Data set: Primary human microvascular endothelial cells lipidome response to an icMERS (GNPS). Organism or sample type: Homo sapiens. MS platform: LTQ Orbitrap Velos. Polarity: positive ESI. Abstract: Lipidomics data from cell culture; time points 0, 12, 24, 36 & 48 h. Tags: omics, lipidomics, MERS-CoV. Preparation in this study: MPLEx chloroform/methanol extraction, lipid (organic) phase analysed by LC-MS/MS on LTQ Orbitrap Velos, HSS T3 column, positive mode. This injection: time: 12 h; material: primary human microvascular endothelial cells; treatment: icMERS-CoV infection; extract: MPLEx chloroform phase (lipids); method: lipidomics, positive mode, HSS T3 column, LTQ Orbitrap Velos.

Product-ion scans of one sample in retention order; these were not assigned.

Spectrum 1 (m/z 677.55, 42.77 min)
         m/z       I(rel)
=========================
    184.0274          100
    185.0551           32
    186.1100           14
    621.4993            4
    659.5952           18

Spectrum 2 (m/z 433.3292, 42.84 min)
         m/z       I(rel)
=========================
     99.1148           19
    127.0896           66
    141.0969           79
    149.0025           46
    195.0924            5
    275.1189          100
    289.1146           95
    293.1540           32
    307.1690           35
    415.4083           15

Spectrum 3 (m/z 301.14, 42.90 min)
         m/z       I(rel)
=========================
     95.1020            8
    128.8495            6
    153.0369            4
    155.1497            5
    161.1804           17
    169.1968            6
    173.1845            7
    189.0990            4
    191.0161            4
    203.0318           28
    205.1966            9
    207.1343            4
    215.0847            8
    217.2624           14
    219.0879            9
    221.2122            6
    227.1997            6
    231.1965            7
    241.2967            4
    245.2683           28
    255.2841           11
    259.2951           28
    273.1432           10
    275.3212            7
    282.2811           48
    283.3312          100
    284.2936           21

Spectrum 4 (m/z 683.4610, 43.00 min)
         m/z       I(rel)
=========================
    627.4426            6
    664.6943            5
    665.6901           28
    666.3181          100

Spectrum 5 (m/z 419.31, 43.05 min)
         m/z       I(rel)
=========================
     85.1150           13
    113.1408            6
    127.1285           48
    149.0154           57
    261.1176           10
    275.1189          100
    279.3061            4
    289.1483           10
    293.2014           17
    307.3139            5
    361.4156            4
    363.2657           15
    383.3689            4
    401.3936           40
    402.3431            7

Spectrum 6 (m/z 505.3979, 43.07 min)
         m/z       I(rel)
=========================
    301.1854            4
    363.3573            5
    431.3722            5
    445.4863            6
    447.4830            7
    449.3094           15
    459.4801            8
    469.4664           12
    487.4630          100
    488.4185            7
    497.1071            5

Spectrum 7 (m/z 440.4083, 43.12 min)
         m/z       I(rel)
=========================
    283.2623           19
    300.2885           20
    340.3197           93
    440.4084          100

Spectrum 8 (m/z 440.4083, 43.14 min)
         m/z       I(rel)
=========================
    283.2782           13
    300.3113           19
    340.3431          100
    384.3600            7
    422.4556            6
    423.4010           13

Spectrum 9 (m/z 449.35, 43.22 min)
         m/z       I(rel)
=========================
     83.0987            6
     85.1029           31
     99.1197           17
    100.1272           10
    109.1014            8
    123.0841           15
    137.1248            4
    141.0868           75
    142.1390           54
    149.1039            4
    151.1858           10
    165.2146            6
    167.0172            5
    168.0950            4
    179.2105            4
    191.2038            6
    193.1801            5
    289.1466           19
    290.1690           35
    291.1466           40
    307.2969           20
    308.1984           60
    309.1797           70
    391.3501           11
    393.3400            6
    413.4760           10
    431.4334          100

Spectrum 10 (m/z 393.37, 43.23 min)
         m/z       I(rel)
=========================
     95.0850           36
     97.1006           25
    109.1007           59
    111.1164           32
    113.0593           19
    123.1164           53
    125.1318           11
    137.0957           11
    137.1321           64
    141.0907           16
    151.1115           10
    151.1477           33
    155.1063           14
    163.1476            9
    165.1269           19
    165.1633           28
    179.1427           14
    179.1789           24
    183.1375           60
    189.1632            9
    193.1582           12
    197.1534           14
    207.1738           17
    221.1895           12
    225.1840           13
    235.2053           10
    239.1998           11
    249.2211           16
    263.2363           10
    267.2314           12
    291.2683           14
    309.2780           10
    357.3508           14
    375.3607           56
    376.2575           10
    393.3708          100

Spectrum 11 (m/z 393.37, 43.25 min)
         m/z       I(rel)
=========================
    109.1010            5
    123.0990            6
    137.1236            6
    151.1190            6
    165.1545            9
    179.1643            6
    183.1469            7
    197.1573            4
    207.1667            6
    221.2482            6
    225.1628            7
    239.2248           10
    249.2434            9
    253.1691            9
    263.2419            6
    267.2108           12
    281.2232           11
    291.3137            4
    295.2978           15
    309.3006           15
    323.3627            7
    337.2740            8
    347.3689            8
    357.3605           13
    375.3485          100
    376.2564           19
    393.3742            8

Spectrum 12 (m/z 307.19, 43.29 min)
         m/z       I(rel)
=========================
     71.0011           11
     85.1216           31
    141.1077           29
    148.9777          100
    167.0083           73
    251.0696            7
    289.2711           48

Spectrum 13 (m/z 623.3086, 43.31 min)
         m/z       I(rel)
=========================
    267.2672           15
    321.9829           10
    511.3574           10
    567.3218          100
    606.1254           41

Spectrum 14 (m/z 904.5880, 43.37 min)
         m/z       I(rel)
=========================
    283.0038           30
    389.3914           13
    427.8477           22
    455.3732           14
    456.4005           30
    471.4625           11
    507.4656           20
    541.6036           11
    551.5050           20
    559.6071           11
    603.7844           17
    607.3795          100
    609.0512           15
    611.4738           15
    615.5236           12
    627.7355           12
    645.5609           61
    647.5594           12
    693.1185           14
    700.5646           17
    719.7025           44
    781.8891           11
    785.5924           20
    805.7155           10
    817.6260           84
    824.0961           16
    845.8923           18
    846.9299           25
    867.9611           24
    870.7238           12
    874.9819           25
    886.4927           22
    887.4584           63
    888.0931           40
    893.3187           17
    895.9700           21

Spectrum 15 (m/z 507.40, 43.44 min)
         m/z       I(rel)
=========================
    461.4609            5
    471.5064           11
    489.4413          100

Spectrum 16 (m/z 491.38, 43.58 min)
         m/z       I(rel)
=========================
    123.1625            8
    431.4004            6
    433.5105            4
    435.3278            5
    445.5429            4
    455.4851            8
    473.4884          100
    474.5551            4

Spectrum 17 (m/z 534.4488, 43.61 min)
         m/z       I(rel)
=========================
    272.2560            5
    305.1348            4
    315.3438            5
    335.1138            5
    414.4504            5
    432.4357            5
    444.4033            7
    447.3518           27
    452.7413            5
    474.5768           11
    476.5410            6
    477.4976            9
    478.2695            7
    481.2007            4
    488.5436           10
    489.4850            7
    498.6084            7
    499.3590            4
    502.4668            4
    504.5537            5
    516.4896          100
    517.4063           33
    518.3868            5
    519.3216            4
    525.9649            4

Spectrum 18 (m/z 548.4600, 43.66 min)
         m/z       I(rel)
=========================
    211.2419            7
    437.4161            7
    488.5514            6
    493.3640          100
    503.5063            4
    512.5133            6
    513.4840           19
    530.4632           76
    531.4344           53

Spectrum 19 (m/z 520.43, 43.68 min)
         m/z       I(rel)
=========================
    137.1828            6
    264.2885            4
    300.2960            6
    309.3026            4
    347.0701            6
    390.2769            4
    447.4097            6
    460.3214           12
    474.4117            5
    484.3880           14
    490.3968            5
    502.4683          100
    503.3613           56

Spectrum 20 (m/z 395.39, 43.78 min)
         m/z       I(rel)
=========================
     95.1342            6
     97.1362           12
    109.1348           14
    111.0958           11
    123.1125           10
    125.0992           11
    137.1760            6
    139.1771            5
    149.1533           18
    151.1519            7
    153.0736            5
    163.1823            4
    165.1605            7
    167.1217            9
    177.1808            7
    191.1729           26
    193.1913            4
    205.2524            6
    233.2020            8
    337.3676            9
    339.2501            8
    354.3834            8
    359.3922           48
    377.3817          100
    378.1944            8

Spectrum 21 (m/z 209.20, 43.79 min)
         m/z       I(rel)
=========================
    139.0905           10
    149.0372          100
    167.0096           53
    181.2031            4
    190.0353            4
    191.0877           96

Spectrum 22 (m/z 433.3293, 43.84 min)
         m/z       I(rel)
=========================
     85.1202           36
     99.1071           16
    127.1279           61
    141.1277           70
    149.0130           36
    275.0872          100
    289.1058           94
    293.1907           19
    307.1558           23
    415.4327           13

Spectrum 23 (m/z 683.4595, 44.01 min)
         m/z       I(rel)
=========================
    184.0059           45
    297.2243           23
    311.3143           14
    312.2598           13
    314.2977           33
    325.3406           15
    365.4042            8
    371.3167           10
    417.8943           12
    429.1160           43
    469.5072            7
    475.4162           14
    494.4597           12
    498.5196           17
    510.1017           16
    535.6890           13
    540.4464           12
    552.3900           13
    558.6227            8
    571.5486           16
    595.5223            8
    602.6603            9
    607.6845           10
    609.4910           11
    620.6854           16
    623.8337           18
    624.5699           34
    625.4962           15
    627.3285           25
    637.5197           10
    638.3861            8
    647.4658           18
    649.4631            9
    665.5114          100
    666.2481           72
    675.0359           19

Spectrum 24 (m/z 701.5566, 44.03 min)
         m/z       I(rel)
=========================
    184.0800          100
    642.4839           10
    683.6248           13

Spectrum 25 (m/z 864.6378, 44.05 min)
         m/z       I(rel)
=========================
    227.1664           74
    255.2243          100
    509.2410            5
    679.6168           12
    847.6376           31

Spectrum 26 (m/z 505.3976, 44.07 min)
         m/z       I(rel)
=========================
    115.0515            5
    127.0920            4
    151.1010            5
    163.1716            6
    206.0635            4
    279.3150            5
    307.2658            6
    319.2172            7
    363.3993            6
    377.6509            5
    379.3542            8
    403.6734            7
    407.2105           10
    421.3611            5
    430.5222            5
    445.2846           15
    449.3157           16
    463.3905            7
    487.4846          100
    490.8080            8
    497.5052           17

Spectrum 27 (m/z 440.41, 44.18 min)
         m/z       I(rel)
=========================
    283.3533           13
    300.3106           20
    340.3654          100
    341.3343            9
    384.3754            8
    422.4345            8
    423.4056           10

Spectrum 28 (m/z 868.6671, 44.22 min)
         m/z       I(rel)
=========================
    227.1777           77
    255.1888          100
    359.2281            4
    850.7310            9
    851.7761            6

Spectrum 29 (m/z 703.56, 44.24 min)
         m/z       I(rel)
=========================
    184.0393          100
    185.0298           31
    186.0368            9
    685.5693           18

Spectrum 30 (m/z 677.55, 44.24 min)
         m/z       I(rel)
=========================
    184.0730          100
    185.0765           28
    186.0772           13

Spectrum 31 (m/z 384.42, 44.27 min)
         m/z       I(rel)
=========================
    212.2127           20
    323.3496           13
    356.4211           20
    366.4004          100
    367.3515           20

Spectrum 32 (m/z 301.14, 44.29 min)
         m/z       I(rel)
=========================
    137.1549            6
    151.0363            4
    159.1621           12
    171.1741            5
    183.1817           16
    189.2267            9
    203.2446           10
    204.1832            4
    226.1422            5
    227.2258           20
    240.3046           57
    241.1317           18
    242.1189            7
    243.0379            6
    245.1917           15
    255.2960           12
    267.1798            7
    268.7970            9
    283.1107          100
    284.2844           48
    292.2761            9

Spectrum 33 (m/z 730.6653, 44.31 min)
         m/z       I(rel)
=========================
    184.1207           12
    284.3167          100
    712.7283            8
    713.6722            4

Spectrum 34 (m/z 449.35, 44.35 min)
         m/z       I(rel)
=========================
     85.1191           38
     86.1026           17
     99.1031           31
    100.1244           16
    123.1311            6
    141.1182          100
    142.1175           79
    143.1398           21
    149.1300            7
    288.3432            7
    289.1865           31
    290.1803           82
    291.1367           77
    307.1972           12
    308.1848           38
    309.1811           47
    431.3949           38

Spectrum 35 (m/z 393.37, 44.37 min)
         m/z       I(rel)
=========================
     95.0850           33
     97.1006           25
    109.1008           46
    111.1164           28
    113.0593           15
    123.1165           48
    125.1320           10
    137.0956           10
    137.1322           58
    141.0906           16
    151.1114            9
    151.1477           29
    155.1062           10
    163.1477            9
    165.1270           15
    165.1633           24
    179.1426           15
    179.1791           21
    183.1376           59
    193.1583           11
    193.1947           10
    197.1531           14
    207.1738           17
    221.1891           11
    225.1847           14
    235.2051           10
    239.2001           10
    249.2207           14
    263.2353            9
    267.2315           16
    291.2675           13
    309.2790            9
    357.3503           14
    375.3608           51
    376.2585           10
    393.3712          100

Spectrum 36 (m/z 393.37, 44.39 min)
         m/z       I(rel)
=========================
    109.1149            5
    123.1440            6
    151.1857            6
    165.1831            8
    179.1007            6
    183.1391            6
    193.1416            5
    197.1664            6
    207.1852            7
    211.1266            4
    221.1987            6
    225.1728            8
    235.1819            5
    239.1925            9
    249.2213           11
    253.1884            9
    263.2535            6
    267.2188           13
    281.2400           13
    291.3298            5
    295.2282           13
    309.2552           16
    323.2935           11
    337.2834            8
    347.3816            9
    357.3734           12
    375.3528          100
    376.2517           19

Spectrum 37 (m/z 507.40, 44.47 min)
         m/z       I(rel)
=========================
    329.3807            5
    447.4170            4
    448.3626            7
    451.4514            6
    461.5312            5
    471.4681           12
    489.4952          100
    490.5375            5

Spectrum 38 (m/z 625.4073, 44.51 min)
         m/z       I(rel)
=========================
    201.0538            5
    251.0687           11
    339.2870           11
    341.1398            7
    411.2856            9
    503.3432            8
    515.3530           29
    517.3507           36
    533.3000           48
    569.4099           13
    607.3684          100

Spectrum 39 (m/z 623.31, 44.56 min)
         m/z       I(rel)
=========================
    227.1999            6
    455.1968           30
    511.2590          100
    567.3214           50

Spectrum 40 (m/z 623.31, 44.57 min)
         m/z       I(rel)
=========================
    267.2724            8
    511.3060           11
    567.3690          100
    605.6442            4
    606.3766           13
